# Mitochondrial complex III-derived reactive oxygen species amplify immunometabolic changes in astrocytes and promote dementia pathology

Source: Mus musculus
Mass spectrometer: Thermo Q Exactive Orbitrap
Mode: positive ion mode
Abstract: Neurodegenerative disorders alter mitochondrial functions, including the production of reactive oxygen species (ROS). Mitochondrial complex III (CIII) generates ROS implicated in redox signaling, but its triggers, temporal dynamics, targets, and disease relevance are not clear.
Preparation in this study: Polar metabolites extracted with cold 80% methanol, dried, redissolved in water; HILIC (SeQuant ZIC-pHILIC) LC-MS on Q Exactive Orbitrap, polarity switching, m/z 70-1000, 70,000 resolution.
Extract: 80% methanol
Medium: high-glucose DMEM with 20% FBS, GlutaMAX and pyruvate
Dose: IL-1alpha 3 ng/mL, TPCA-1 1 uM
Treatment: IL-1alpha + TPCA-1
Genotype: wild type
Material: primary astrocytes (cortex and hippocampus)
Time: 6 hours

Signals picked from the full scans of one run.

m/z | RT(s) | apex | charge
305.127 | 159 | 3.1e4 | -
316.248 | 161 | 6.4e4 | -
204.105 | 161 | 6.1e4 | -
152.070 | 161 | 3.9e4 | -
185.128 | 161 | 3.4e4 | -
518.335 | 162 | 9.2e4 | -
114.055 | 162 | 5.2e4 | -
386.289 | 163 | 1.6e5 | 1
522.286 | 163 | 8.0e4 | 1
138.091 | 163 | 6.0e4 | -
314.232 | 163 | 4.1e4 | -
144.102 | 163 | 3.4e4 | -
172.096 | 165 | 7.5e4 | -
524.298 | 165 | 7.1e4 | 1
384.274 | 165 | 5.4e4 | -
239.079 | 165 | 4.9e4 | -
190.143 | 169 | 1.0e5 | -
104.107 | 169 | 9.3e4 | -
353.047 | 170 | 1.3e5 | 1
134.081 | 171 | 4.3e4 | -
120.055 | 173 | 5.8e4 | -
360.274 | 174 | 1.3e5 | 1
358.258 | 174 | 9.6e4 | 1
267.145 | 174 | 9.2e4 | -
266.172 | 175 | 3.2e5 | -
168.123 | 175 | 2.7e5 | -
302.243 | 175 | 2.3e5 | -
288.216 | 175 | 2.1e5 | 1
320.294 | 175 | 2.0e5 | 1
173.078 | 175 | 1.6e5 | -
190.089 | 175 | 4.4e4 | -
300.216 | 175 | 4.3e4 | -
432.310 | 177 | 1.7e5 | 1
286.201 | 177 | 1.1e5 | -
414.299 | 177 | 9.6e4 | 1
472.303 | 177 | 9.1e4 | 1
231.124 | 177 | 6.9e4 | -
141.066 | 177 | 3.9e4 | -
450.321 | 178 | 2.5e5 | 1
248.169 | 178 | 1.5e5 | -
467.347 | 178 | 1.1e5 | 1
261.120 | 178 | 3.2e4 | -
74.060 | 179 | 2.5e5 | -
332.242 | 179 | 1.5e5 | 1
183.061 | 179 | 1.3e5 | -
129.102 | 179 | 1.3e5 | -
274.201 | 179 | 9.7e4 | 1
125.090 | 179 | 6.9e4 | -
148.993 | 179 | 5.9e4 | -
100.039 | 179 | 5.6e4 | -
230.175 | 179 | 4.1e4 | -
209.052 | 179 | 3.7e4 | -
330.227 | 179 | 3.5e4 | -
164.067 | 181 | 4.3e4 | -
207.081 | 181 | 4.2e4 | -
533.325 | 182 | 4.7e4 | 1
146.019 | 182 | 3.8e4 | -
199.119 | 185 | 5.1e4 | -
79.018 | 187 | 3.1e5 | -
107.967 | 191 | 8.4e4 | -
185.023 | 191 | 4.3e4 | -
202.038 | 192 | 4.2e5 | 1
98.071 | 192 | 4.1e5 | -
123.049 | 192 | 6.5e4 | -
111.092 | 192 | 5.0e4 | -
133.063 | 192 | 3.8e4 | -
85.076 | 192 | 3.4e4 | -
226.939 | 193 | 5.9e4 | -
184.060 | 195 | 1.3e5 | -
243.064 | 195 | 1.0e5 | -
239.025 | 195 | 7.5e4 | -
102.091 | 195 | 6.3e4 | -
121.047 | 195 | 5.5e4 | -
120.052 | 195 | 5.0e4 | -
112.538 | 195 | 3.3e4 | -
119.083 | 195 | 3.2e4 | -
101.071 | 196 | 1.4e5 | -
142.948 | 196 | 6.6e4 | -
204.035 | 196 | 6.5e4 | -
96.048 | 197 | 3.0e5 | -
79.014 | 197 | 1.4e5 | -
83.016 | 197 | 3.7e4 | -
204.123 | 197 | 3.6e4 | -
241.203 | 197 | 3.3e4 | -
123.051 | 199 | 1.3e5 | -
101.003 | 199 | 5.6e4 | -
142.029 | 199 | 3.2e4 | -
123.050 | 200 | 1.6e5 | -
158.034 | 200 | 3.5e4 | -
125.059 | 201 | 5.5e4 | -
120.043 | 201 | 5.2e4 | -
123.091 | 201 | 3.2e4 | -
79.026 | 202 | 2.1e5 | -
123.051 | 202 | 1.3e5 | -
82.945 | 202 | 4.3e4 | -
76.039 | 202 | 3.9e4 | -
94.032 | 204 | 1.3e5 | -
79.037 | 204 | 3.4e4 | -
79.006 | 204 | 3.3e4 | -
96.922 | 204 | 3.3e4 | -
164.082 | 205 | 1.5e5 | -
80.948 | 205 | 1.1e5 | -
393.297 | 205 | 4.0e4 | -
124.052 | 206 | 2.0e5 | -
119.060 | 206 | 7.6e4 | -
79.014 | 206 | 6.9e4 | -
756.550 | 206 | 4.0e4 | -
123.061 | 208 | 7.7e4 | -
167.081 | 208 | 3.6e4 | -
79.029 | 209 | 1.3e5 | -
203.183 | 209 | 5.1e4 | -
140.082 | 209 | 4.6e4 | -
161.092 | 209 | 4.1e4 | -
124.052 | 210 | 1.6e5 | -
230.247 | 210 | 9.8e4 | -
137.082 | 210 | 3.3e4 | -
128.953 | 211 | 1.9e5 | -
195.122 | 211 | 3.5e4 | -
84.057 | 213 | 3.3e4 | -
336.289 | 215 | 4.2e4 | -
81.025 | 218 | 7.4e4 | -
150.058 | 219 | 5.3e4 | -
168.096 | 219 | 3.4e4 | -
146.924 | 222 | 3.3e4 | -
167.092 | 223 | 4.0e5 | -
246.012 | 223 | 7.7e4 | -
217.069 | 223 | 3.8e4 | -
248.010 | 223 | 3.2e4 | -
144.927 | 224 | 1.2e5 | -
226.980 | 224 | 4.6e4 | -
187.951 | 224 | 3.6e4 | -
185.954 | 226 | 1.3e5 | -
261.188 | 226 | 5.0e4 | -
246.102 | 231 | 3.2e4 | -
260.185 | 232 | 3.6e5 | -
188.091 | 232 | 5.1e4 | -
117.066 | 232 | 3.7e4 | -
263.096 | 234 | 4.1e4 | -
197.103 | 234 | 4.0e4 | -
223.117 | 236 | 1.5e5 | 1
126.066 | 236 | 1.1e5 | -
302.196 | 238 | 1.1e5 | -
84.057 | 238 | 3.2e4 | -
240.144 | 239 | 8.7e4 | -
152.070 | 240 | 3.9e5 | -
258.169 | 240 | 4.8e4 | -
164.930 | 240 | 4.7e4 | -
245.099 | 242 | 3.1e5 | -
170.072 | 243 | 4.6e4 | -
151.071 | 244 | 4.7e4 | -
79.029 | 246 | 2.4e5 | -
202.086 | 246 | 4.6e4 | -
134.060 | 247 | 2.7e5 | -
153.078 | 248 | 8.9e4 | -
202.216 | 248 | 6.1e4 | -
171.078 | 250 | 4.4e4 | -
84.057 | 250 | 3.7e4 | -
124.076 | 251 | 8.1e4 | -
214.087 | 252 | 7.0e4 | -
196.077 | 252 | 4.1e4 | -
373.321 | 252 | 3.2e4 | -
170.073 | 254 | 8.8e4 | -
155.118 | 254 | 4.5e4 | -
154.086 | 254 | 4.1e4 | -
274.054 | 254 | 3.2e4 | -
84.057 | 255 | 3.8e4 | -
456.985 | 259 | 5.3e4 | -
118.089 | 261 | 5.3e4 | -
272.185 | 264 | 1.6e5 | 1
304.211 | 264 | 1.3e5 | 1
440.053 | 264 | 7.6e4 | 1
415.000 | 264 | 6.2e4 | 1
231.124 | 264 | 5.0e4 | -
143.081 | 264 | 4.1e4 | -
241.104 | 267 | 3.1e4 | -
148.097 | 268 | 3.1e5 | 1
399.026 | 268 | 2.7e5 | -
159.076 | 268 | 9.1e4 | -
459.085 | 268 | 7.5e4 | 1
753.082 | 268 | 6.9e4 | 1
96.064 | 268 | 3.7e4 | -
176.105 | 268 | 3.2e4 | -
168.065 | 269 | 5.5e4 | -
261.120 | 269 | 3.6e4 | -
374.170 | 270 | 1.3e5 | 1
500.061 | 270 | 3.2e4 | 1
416.249 | 272 | 5.1e4 | -
775.063 | 272 | 3.3e4 | 1
213.113 | 272 | 3.2e4 | -
400.031 | 273 | 6.8e4 | -
142.086 | 278 | 5.8e4 | -
86.024 | 278 | 3.9e4 | -
162.058 | 282 | 3.5e4 | -
107.967 | 283 | 1.3e5 | -
148.993 | 283 | 6.7e4 | -
209.052 | 285 | 9.4e4 | -
104.107 | 285 | 5.0e4 | -
169.133 | 285 | 3.5e4 | -
123.941 | 285 | 3.4e4 | -
118.122 | 286 | 4.7e4 | -
